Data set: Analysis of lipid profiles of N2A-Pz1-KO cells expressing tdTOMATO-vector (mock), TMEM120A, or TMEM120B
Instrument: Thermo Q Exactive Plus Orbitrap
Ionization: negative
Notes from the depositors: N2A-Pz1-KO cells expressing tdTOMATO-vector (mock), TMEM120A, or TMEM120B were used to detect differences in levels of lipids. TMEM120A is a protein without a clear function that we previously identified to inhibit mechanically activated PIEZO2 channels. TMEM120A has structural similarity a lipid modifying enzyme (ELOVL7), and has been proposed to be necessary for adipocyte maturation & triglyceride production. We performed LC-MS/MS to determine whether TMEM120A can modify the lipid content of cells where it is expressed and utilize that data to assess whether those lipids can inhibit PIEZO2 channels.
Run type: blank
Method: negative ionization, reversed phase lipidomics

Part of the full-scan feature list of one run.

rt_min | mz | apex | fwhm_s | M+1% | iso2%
6.06 | 218.960 | 1.7e4 | 15 | - | -
6.11 | 251.096 | 2.6e4 | 3 | - | -
6.13 | 203.023 | 6.1e4 | 14 | - | -
6.16 | 203.946 | 6.5e4 | 5 | - | -
6.18 | 235.974 | 4.3e4 | 41 | - | -
6.19 | 251.096 | 2.7e4 | 8 | - | -
6.24 | 203.946 | 5.7e4 | 5 | - | -
6.28 | 203.023 | 5.5e4 | 5 | - | -
6.29 | 251.096 | 2.4e4 | 17 | - | -
6.30 | 220.996 | 7.5e4 | 26 | - | -
6.31 | 203.946 | 6.6e4 | 4 | - | -
6.31 | 218.960 | 1.7e4 | 7 | - | -
6.38 | 209.155 | 6.2e4 | 12 | 17 | -
6.39 | 203.946 | 7.1e4 | 5 | - | -
6.39 | 335.148 | 2.4e4 | 12 | - | -
6.41 | 202.988 | 7.2e4 | 22 | - | -
6.47 | 203.946 | 6.6e4 | 4 | - | -
6.49 | 203.023 | 5.8e4 | 52 | - | -
6.49 | 380.977 | 2.3e4 | 16 | - | -
6.51 | 203.946 | 6.5e4 | 3 | - | -
6.53 | 401.161 | 3.2e4 | 14 | 29 | -
6.58 | 477.177 | 3.7e4 | 12 | 28 | -
6.61 | 421.142 | 2.3e4 | 7 | - | -
6.62 | 202.029 | 2.7e4 | 31 | - | -
6.63 | 431.171 | 2.5e4 | 13 | 26 | -
6.66 | 331.122 | 2.0e4 | 23 | - | -
6.68 | 211.098 | 3.6e4 | 61 | - | -
6.72 | 220.996 | 5.2e4 | 4 | - | -
6.73 | 447.134 | 4.1e4 | 11 | - | -
6.73 | 430.974 | 2.7e4 | 20 | - | -
6.76 | 497.167 | 4.0e4 | 71 | - | -
6.77 | 315.181 | 2.5e4 | 59 | - | -
6.77 | 248.080 | 4.1e4 | 40 | - | -
6.79 | 202.988 | 5.4e4 | 20 | - | -
6.80 | 229.145 | 6.5e4 | 18 | - | -
6.81 | 220.996 | 5.4e4 | 4 | - | -
6.84 | 221.025 | 2.3e4 | 7 | - | -
6.85 | 220.996 | 4.9e4 | 6 | - | -
6.85 | 256.164 | 1.8e4 | 10 | - | -
6.91 | 223.028 | 4.8e4 | 19 | - | -
6.91 | 339.181 | 1.9e4 | 56 | - | -
6.93 | 240.059 | 4.2e4 | 12 | - | -
6.93 | 270.179 | 2.0e4 | 17 | - | -
6.95 | 212.137 | 3.7e4 | 9 | - | -
7.01 | 544.966 | 7.3e4 | 18 | - | -
7.01 | 349.279 | 2.6e4 | 27 | - | -
7.01 | 221.025 | 2.0e4 | 5 | - | -
7.02 | 315.229 | 5.4e4 | 26 | 20 | -
7.04 | 474.963 | 2.7e4 | 17 | - | -
7.05 | 229.145 | 6.0e4 | 7 | 18 | -
7.06 | 271.155 | 1.8e4 | 29 | - | -
7.09 | 270.208 | 3.1e4 | 19 | - | -
7.09 | 201.958 | 7.8e4 | 9 | - | -
7.09 | 311.186 | 1.7e4 | 46 | - | -
7.13 | 251.165 | 4.3e4 | 47 | - | -
7.14 | 268.164 | 2.3e4 | 27 | - | -
7.16 | 227.129 | 4.4e4 | 58 | - | -
7.17 | 227.054 | 6.5e4 | 16 | 13 | -
7.17 | 285.117 | 3.7e4 | 28 | - | -
7.19 | 287.150 | 6.2e4 | 12 | 17 | -
7.19 | 258.052 | 2.6e4 | 31 | - | -
7.19 | 313.166 | 1.8e4 | 14 | - | -
7.20 | 229.145 | 6.4e4 | 20 | - | -
7.20 | 343.176 | 5.6e4 | 45 | - | -
7.20 | 295.155 | 2.9e4 | 36 | - | -
7.23 | 231.979 | 6.8e4 | 18 | - | -
7.24 | 201.958 | 6.7e4 | 19 | - | -
7.26 | 327.181 | 6.6e4 | 62 | - | -
7.26 | 237.150 | 2.9e4 | 47 | - | -
7.26 | 281.176 | 2.3e4 | 45 | - | -
7.27 | 309.171 | 3.9e4 | 50 | - | -
7.27 | 220.996 | 3.8e4 | 43 | - | -
7.27 | 329.197 | 2.8e4 | 42 | - | -
7.28 | 311.148 | 2.0e4 | 9 | - | -
7.28 | 207.139 | 3.9e4 | 22 | - | -
7.29 | 594.963 | 6.1e4 | 13 | 20 | -
7.29 | 375.179 | 1.8e4 | 22 | - | -
7.32 | 328.185 | 1.9e4 | 23 | - | -
7.34 | 213.067 | 2.4e4 | 18 | - | -
7.36 | 224.023 | 2.4e4 | 8 | - | -
7.36 | 214.051 | 1.9e4 | 47 | - | -
7.44 | 227.054 | 7.6e4 | 10 | - | -
7.47 | 287.186 | 3.0e4 | 48 | - | -
7.47 | 343.212 | 2.8e4 | 30 | - | -
7.48 | 294.179 | 4.5e4 | 42 | - | -
7.52 | 365.176 | 4.5e4 | 27 | - | -
7.53 | 224.023 | 2.6e4 | 4 | - | -
7.54 | 241.181 | 7.0e4 | 30 | - | -
7.55 | 231.978 | 5.4e4 | 25 | - | -
7.59 | 283.137 | 1.7e4 | 10 | - | -
7.60 | 644.960 | 6.3e4 | 15 | - | -
7.60 | 613.048 | 1.9e4 | 17 | - | -
7.60 | 334.143 | 1.8e4 | 10 | - | -
7.61 | 243.197 | 7.8e4 | 18 | - | -
7.62 | 227.054 | 8.1e4 | 12 | - | -
7.62 | 224.023 | 2.3e4 | 4 | - | -
7.66 | 423.152 | 2.3e4 | 11 | - | -
7.66 | 300.080 | 2.0e4 | 9 | - | -
7.66 | 226.153 | 5.5e4 | 35 | - | -
7.67 | 401.302 | 5.9e4 | 21 | - | -
7.67 | 448.174 | 4.7e4 | 10 | - | -
7.67 | 483.262 | 2.0e4 | 9 | - | -
7.68 | 421.155 | 6.6e4 | 11 | 24 | -
7.68 | 327.218 | 2.1e4 | 24 | - | -
7.69 | 224.023 | 3.0e4 | 11 | - | -
7.69 | 249.153 | 2.1e4 | 15 | - | -
7.70 | 482.756 | 2.1e4 | 5 | - | -
7.70 | 368.042 | 1.8e4 | 20 | - | -
7.71 | 239.129 | 7.5e4 | 21 | - | -
7.71 | 201.150 | 5.1e4 | 29 | - | -
7.71 | 402.305 | 1.9e4 | 11 | - | -
7.71 | 265.009 | 1.9e4 | 8 | - | -
7.72 | 313.202 | 2.1e4 | 30 | - | -
7.72 | 373.259 | 2.0e4 | 5 | - | -
7.73 | 431.184 | 4.2e4 | 16 | - | -
7.73 | 311.223 | 3.6e4 | 10 | - | -
7.73 | 256.200 | 1.8e4 | 16 | - | -
7.74 | 447.035 | 1.9e4 | 4 | - | -
7.74 | 267.052 | 1.7e4 | 10 | - | -
7.74 | 497.002 | 1.7e4 | 19 | - | -
7.75 | 253.181 | 3.1e4 | 14 | - | -
7.76 | 470.254 | 4.1e4 | 6 | - | -
7.76 | 273.171 | 2.4e4 | 26 | - | -
7.77 | 201.150 | 5.4e4 | 13 | - | -
7.77 | 233.978 | 1.9e4 | 5 | - | -
7.77 | 450.045 | 1.9e4 | 10 | - | -
7.77 | 259.191 | 1.7e4 | 11 | - | -
7.78 | 301.202 | 2.9e4 | 5 | - | -
7.78 | 423.137 | 2.3e4 | 13 | - | -
7.79 | 227.165 | 6.9e4 | 104 | - | -
7.79 | 553.284 | 2.8e4 | 13 | - | -
7.79 | 338.132 | 2.4e4 | 7 | - | -
7.79 | 265.284 | 1.9e4 | 16 | - | -
7.79 | 201.958 | 5.8e4 | 52 | - | -
7.79 | 287.067 | 2.5e4 | 21 | - | -
7.79 | 237.916 | 1.8e4 | 5 | - | -
7.79 | 531.303 | 1.8e4 | 11 | - | -
7.80 | 471.262 | 3.2e4 | 18 | - | -
7.80 | 484.270 | 2.2e4 | 5 | - | -
7.80 | 491.169 | 1.8e4 | 12 | - | -
7.81 | 694.958 | 7.1e4 | 13 | - | -
7.81 | 243.160 | 7.0e4 | 81 | - | -
7.81 | 333.135 | 4.5e4 | 13 | - | -
7.81 | 512.160 | 1.9e4 | 10 | - | -
7.81 | 418.937 | 1.8e4 | 4 | - | -
7.82 | 371.172 | 4.9e4 | 13 | - | -
7.82 | 365.073 | 4.1e4 | 16 | - | -
7.82 | 258.901 | 3.8e4 | 15 | - | -
7.82 | 273.207 | 2.1e4 | 5 | - | -
7.82 | 216.038 | 1.8e4 | 9 | - | -
7.83 | 237.111 | 3.8e4 | 10 | - | -
7.83 | 300.254 | 3.4e4 | 22 | - | -
7.83 | 362.960 | 2.5e4 | 11 | - | -
7.83 | 405.143 | 2.3e4 | 15 | - | -
7.84 | 268.147 | 7.4e4 | 14 | - | -
7.84 | 695.030 | 3.7e4 | 11 | - | -
7.84 | 205.942 | 3.5e4 | 17 | - | -
7.84 | 314.233 | 2.0e4 | 8 | - | -
7.84 | 613.003 | 1.9e4 | 7 | - | -
7.84 | 325.184 | 1.9e4 | 13 | - | -
7.84 | 298.152 | 1.8e4 | 11 | - | -
7.85 | 235.170 | 3.0e4 | 11 | - | -
7.85 | 299.159 | 2.2e4 | 8 | - | -
7.85 | 409.166 | 5.6e4 | 15 | - | -
7.85 | 593.160 | 4.5e4 | 12 | - | -
7.85 | 323.106 | 4.2e4 | 13 | - | -
7.85 | 329.233 | 3.0e4 | 9 | - | -
7.85 | 693.033 | 2.8e4 | 11 | - | -
7.85 | 497.141 | 1.9e4 | 15 | - | -
7.86 | 511.157 | 6.8e4 | 15 | - | -
7.86 | 309.153 | 3.8e4 | 21 | - | -
7.86 | 370.176 | 3.0e4 | 8 | - | -
7.86 | 254.961 | 2.6e4 | 3 | - | -
7.86 | 268.155 | 2.5e4 | 11 | - | -
7.86 | 325.202 | 1.9e4 | 7 | - | -
7.86 | 422.997 | 1.9e4 | 6 | - | -
7.87 | 233.979 | 2.5e4 | 6 | - | -
7.87 | 579.144 | 2.3e4 | 9 | - | -
7.87 | 265.010 | 2.1e4 | 6 | - | -
7.87 | 244.200 | 1.9e4 | 17 | - | -
7.87 | 297.243 | 1.8e4 | 10 | - | -
7.87 | 265.287 | 1.8e4 | 7 | - | -
7.88 | 267.155 | 6.9e4 | 17 | - | -
7.88 | 697.027 | 3.6e4 | 10 | - | -
7.88 | 461.159 | 3.6e4 | 11 | - | -
7.88 | 309.207 | 2.2e4 | 5 | - | -
7.89 | 314.078 | 4.3e4 | 11 | - | -
7.89 | 315.217 | 2.3e4 | 29 | - | -
7.89 | 322.981 | 2.0e4 | 37 | - | -
7.89 | 263.148 | 1.8e4 | 15 | - | -
7.90 | 483.262 | 2.7e4 | 6 | - | -
7.90 | 415.138 | 2.3e4 | 15 | - | -
7.90 | 307.997 | 2.3e4 | 9 | - | -
7.90 | 242.184 | 2.0e4 | 15 | - | -
7.90 | 470.756 | 1.8e4 | 6 | - | -
7.91 | 208.098 | 6.6e4 | 17 | - | -
7.91 | 315.075 | 3.1e4 | 10 | - | -
7.91 | 675.164 | 2.5e4 | 16 | - | -
7.91 | 218.958 | 2.2e4 | 18 | - | -
7.91 | 382.130 | 2.0e4 | 10 | - | -
7.91 | 592.850 | 1.7e4 | 18 | - | -
7.92 | 358.995 | 3.2e4 | 17 | - | -
7.92 | 317.911 | 2.8e4 | 16 | - | -
7.92 | 227.092 | 1.7e4 | 5 | - | -
7.92 | 483.764 | 2.0e4 | 5 | - | -
7.93 | 283.155 | 6.9e4 | 76 | - | -
7.93 | 223.134 | 4.6e4 | 7 | - | -
7.93 | 230.980 | 1.8e4 | 12 | - | -
7.93 | 347.011 | 1.8e4 | 10 | - | -
7.93 | 239.034 | 1.8e4 | 7 | - | -
7.94 | 257.212 | 6.0e4 | 39 | - | -
7.94 | 279.160 | 4.1e4 | 21 | - | -
7.94 | 325.238 | 2.7e4 | 11 | - | -
7.94 | 496.883 | 2.3e4 | 10 | - | -
7.95 | 313.238 | 3.5e4 | 21 | - | -
7.95 | 456.017 | 1.9e4 | 8 | - | -
7.95 | 201.994 | 1.8e4 | 7 | - | -
7.96 | 482.254 | 4.1e4 | 7 | - | -
7.96 | 224.023 | 3.8e4 | 12 | - | -
7.96 | 238.072 | 3.3e4 | 25 | - | -
7.96 | 552.907 | 3.0e4 | 19 | - | -
7.96 | 435.868 | 2.7e4 | 10 | - | -
7.96 | 314.082 | 1.8e4 | 11 | - | -
7.97 | 588.856 | 5.1e4 | 18 | - | -
7.97 | 472.882 | 3.9e4 | 9 | - | -
7.97 | 215.092 | 1.8e4 | 4 | - | -
7.98 | 553.911 | 2.0e4 | 16 | - | -
7.98 | 511.864 | 1.9e4 | 37 | - | -
7.98 | 476.876 | 5.4e4 | 19 | 27 | -
7.98 | 483.262 | 3.4e4 | 12 | - | -
7.98 | 222.114 | 2.8e4 | 13 | - | -
7.98 | 299.160 | 2.3e4 | 8 | - | -
7.98 | 495.380 | 2.1e4 | 16 | - | -
7.98 | 382.012 | 1.8e4 | 9 | - | -
7.98 | 202.949 | 1.8e4 | 21 | - | -
7.98 | 525.028 | 1.8e4 | 6 | - | -
7.99 | 321.129 | 3.3e4 | 9 | - | -
7.99 | 403.132 | 2.8e4 | 10 | - | -
7.99 | 495.889 | 2.2e4 | 22 | - | -
7.99 | 470.756 | 2.1e4 | 7 | - | -
7.99 | 390.122 | 2.0e4 | 17 | - | -
7.99 | 368.216 | 1.7e4 | 11 | - | -
8.00 | 239.126 | 7.2e4 | 22 | - | -
8.00 | 494.969 | 2.5e4 | 24 | - | -
8.00 | 276.992 | 2.3e4 | 50 | - | -
8.01 | 222.077 | 5.5e4 | 40 | - | -
8.01 | 444.963 | 2.8e4 | 34 | - | -
8.01 | 482.756 | 2.8e4 | 8 | - | -
8.01 | 374.014 | 2.1e4 | 8 | - | -
8.01 | 543.162 | 2.0e4 | 15 | - | -
8.02 | 744.954 | 5.4e4 | 12 | - | -
8.02 | 590.853 | 3.3e4 | 19 | - | -
8.02 | 348.966 | 2.1e4 | 10 | - | -
8.02 | 340.952 | 2.1e4 | 18 | - | -
8.03 | 311.186 | 2.5e4 | 18 | - | -
8.03 | 282.948 | 2.4e4 | 8 | - | -
8.04 | 367.212 | 6.4e4 | 14 | - | -
8.04 | 462.853 | 4.0e4 | 16 | - | -
8.04 | 327.217 | 1.7e4 | 6 | - | -
8.04 | 550.910 | 3.5e4 | 20 | - | -
8.04 | 478.873 | 3.1e4 | 21 | - | -
8.05 | 468.844 | 4.3e4 | 17 | - | -
8.05 | 256.200 | 2.0e4 | 17 | - | -
8.05 | 337.163 | 1.8e4 | 21 | - | -
8.06 | 436.862 | 3.2e4 | 16 | - | -
8.06 | 562.822 | 2.7e4 | 13 | - | -
8.06 | 210.987 | 2.0e4 | 31 | - | -
8.07 | 256.164 | 3.6e4 | 24 | - | -
8.07 | 253.144 | 3.5e4 | 2 | - | -
8.07 | 342.949 | 1.9e4 | 15 | - | -
8.07 | 275.166 | 1.8e4 | 19 | - | -
8.08 | 464.850 | 7.4e4 | 16 | - | -
8.08 | 474.879 | 6.9e4 | 20 | - | -
8.08 | 322.899 | 5.5e4 | 21 | - | -
8.08 | 267.196 | 3.7e4 | 17 | - | -
8.08 | 586.859 | 2.8e4 | 14 | - | -
8.09 | 489.872 | 7.8e4 | 17 | - | -
8.09 | 284.925 | 3.9e4 | 18 | - | -
8.10 | 466.847 | 7.1e4 | 16 | - | -
8.10 | 495.863 | 4.2e4 | 20 | - | -
8.10 | 548.913 | 2.2e4 | 16 | - | -
8.10 | 552.035 | 1.8e4 | 20 | - | -
8.11 | 283.080 | 3.5e4 | 28 | - | -
8.11 | 511.017 | 3.4e4 | 181 | - | -
8.11 | 240.071 | 3.3e4 | 16 | - | -
8.11 | 560.825 | 2.7e4 | 11 | - | -
8.11 | 543.162 | 2.0e4 | 16 | - | -
8.11 | 497.860 | 1.8e4 | 11 | - | -
8.13 | 339.179 | 3.1e4 | 11 | - | -
8.13 | 450.359 | 2.1e4 | 6 | - | -
8.13 | 309.207 | 2.0e4 | 22 | - | -
8.14 | 353.200 | 7.5e4 | 12 | - | -
8.14 | 336.964 | 2.3e4 | 64 | - | -
8.15 | 281.159 | 2.0e4 | 11 | - | -
8.15 | 297.959 | 1.7e4 | 7 | - | -
8.16 | 275.168 | 2.8e4 | 12 | - | -
8.16 | 741.050 | 2.2e4 | 10 | - | -
8.16 | 303.218 | 2.2e4 | 22 | - | -
8.16 | 219.994 | 1.7e4 | 7 | - | -
8.17 | 323.168 | 5.0e4 | 16 | - | -
8.17 | 387.156 | 2.5e4 | 7 | - | -
8.17 | 471.764 | 1.9e4 | 3 | - | -
8.17 | 456.017 | 1.9e4 | 15 | - | -
8.17 | 530.999 | 1.8e4 | 19 | - | -
8.17 | 258.179 | 7.0e4 | 16 | - | -
8.17 | 319.193 | 3.0e4 | 6 | - | -
8.17 | 455.187 | 2.9e4 | 8 | - | -
8.17 | 209.990 | 2.1e4 | 14 | - | -
8.17 | 371.244 | 2.1e4 | 8 | - | -
8.17 | 346.260 | 2.0e4 | 23 | - | -
8.17 | 369.127 | 2.0e4 | 15 | - | -
8.18 | 433.140 | 5.8e4 | 11 | - | -
8.18 | 259.191 | 2.5e4 | 15 | - | -
8.18 | 310.166 | 1.9e4 | 12 | - | -
8.19 | 280.167 | 4.1e4 | 9 | - | -
8.19 | 441.252 | 2.7e4 | 9 | - | -
8.20 | 391.285 | 2.4e4 | 11 | - | -
8.21 | 309.174 | 6.5e4 | 5 | - | -
8.21 | 314.168 | 3.9e4 | 11 | - | -
8.22 | 397.226 | 5.0e4 | 11 | 30 | -
8.22 | 417.193 | 2.5e4 | 13 | - | -
8.22 | 484.270 | 2.2e4 | 10 | - | -
8.22 | 434.144 | 2.1e4 | 10 | - | -
8.22 | 411.094 | 2.0e4 | 12 | - | -
8.22 | 318.974 | 1.9e4 | 37 | - | -
8.23 | 280.155 | 4.2e4 | 21 | - | -
8.23 | 396.146 | 4.1e4 | 12 | - | -
8.23 | 222.986 | 1.9e4 | 13 | - | -
8.24 | 558.181 | 2.3e4 | 4 | - | -
8.24 | 279.187 | 2.0e4 | 8 | - | -
8.24 | 321.210 | 1.9e4 | 8 | - | -
8.24 | 200.945 | 1.7e4 | 40 | - | -
8.24 | 639.181 | 2.8e4 | 16 | - | -
8.24 | 394.976 | 2.2e4 | 6 | - | -
8.25 | 247.170 | 4.9e4 | 15 | - | -
8.25 | 794.952 | 4.3e4 | 12 | 25 | -
8.25 | 307.041 | 1.8e4 | 10 | - | -
8.26 | 313.175 | 5.6e4 | 10 | - | -
8.26 | 482.756 | 2.7e4 | 9 | - | -
8.26 | 416.197 | 1.7e4 | 7 | - | -
8.27 | 421.226 | 6.6e4 | 12 | 22 | -
8.27 | 298.156 | 5.4e4 | 9 | - | -
8.27 | 233.030 | 2.6e4 | 8 | - | -
8.27 | 284.990 | 1.9e4 | 4 | - | -
8.27 | 270.207 | 1.7e4 | 14 | - | -
8.28 | 557.178 | 5.0e4 | 15 | - | -
8.28 | 323.186 | 2.4e4 | 12 | - | -
8.29 | 306.045 | 2.9e4 | 13 | - | -
8.29 | 443.025 | 1.7e4 | 30 | - | -
8.30 | 381.166 | 2.0e4 | 17 | - | -
8.30 | 360.187 | 1.9e4 | 15 | - | -
8.31 | 523.190 | 1.9e4 | 6 | - | -
8.32 | 219.139 | 3.1e4 | 17 | - | -
8.32 | 339.140 | 1.7e4 | 19 | - | -
8.33 | 359.184 | 7.0e4 | 16 | - | -
8.33 | 279.188 | 2.3e4 | 7 | - | -
8.33 | 353.231 | 2.2e4 | 16 | - | -
8.33 | 721.185 | 1.8e4 | 4 | - | -
8.34 | 383.206 | 2.6e4 | 16 | - | -
8.35 | 313.181 | 6.4e4 | 15 | - | -
8.35 | 389.159 | 4.6e4 | 10 | - | -
8.35 | 302.234 | 3.1e4 | 11 | - | -
8.36 | 315.254 | 7.6e4 | 12 | 21 | -
8.36 | 291.200 | 1.7e4 | 19 | - | -
8.36 | 283.191 | 4.5e4 | 33 | - | -
8.36 | 471.764 | 2.0e4 | 11 | - | -
8.38 | 263.165 | 2.5e4 | 15 | - | -
8.40 | 321.220 | 4.1e4 | 16 | 23 | -
8.40 | 314.184 | 1.7e4 | 13 | - | -
8.41 | 393.266 | 3.3e4 | 12 | - | -
8.41 | 224.023 | 2.5e4 | 7 | - | -
8.42 | 335.163 | 2.5e4 | 12 | - | -
8.43 | 323.190 | 4.0e4 | 13 | - | -
8.43 | 349.240 | 3.5e4 | 16 | - | -
8.44 | 267.160 | 6.8e4 | 30 | - | -
8.44 | 248.166 | 1.8e4 | 18 | - | -
8.45 | 223.170 | 2.7e4 | 17 | - | -
8.47 | 298.247 | 2.9e4 | 6 | - | -
8.48 | 337.184 | 3.6e4 | 14 | - | -
8.49 | 788.977 | 5.8e4 | 12 | - | -
8.49 | 429.333 | 1.8e4 | 9 | - | -
8.49 | 226.058 | 7.7e4 | 39 | - | -
8.50 | 253.142 | 4.0e4 | 26 | - | -
8.50 | 225.062 | 1.8e4 | 13 | - | -
8.51 | 270.216 | 6.9e4 | 37 | - | -
8.51 | 317.233 | 2.5e4 | 9 | - | -
8.52 | 297.207 | 2.2e4 | 10 | - | -
8.52 | 335.145 | 1.9e4 | 25 | - | -
8.53 | 239.129 | 3.3e4 | 2 | - | -
8.53 | 367.216 | 2.7e4 | 12 | - | -
8.54 | 287.223 | 4.2e4 | 31 | - | -
8.54 | 373.099 | 2.0e4 | 11 | - | -
8.54 | 411.242 | 1.9e4 | 6 | - | -
8.55 | 571.194 | 4.0e4 | 15 | 25 | -
8.55 | 489.190 | 7.1e4 | 15 | - | -
8.55 | 291.160 | 3.6e4 | 18 | 28 | -
8.56 | 653.196 | 2.4e4 | 10 | - | -
8.57 | 224.023 | 2.9e4 | 13 | - | -
8.57 | 328.183 | 2.9e4 | 15 | - | -
8.57 | 390.322 | 2.4e4 | 7 | - | -
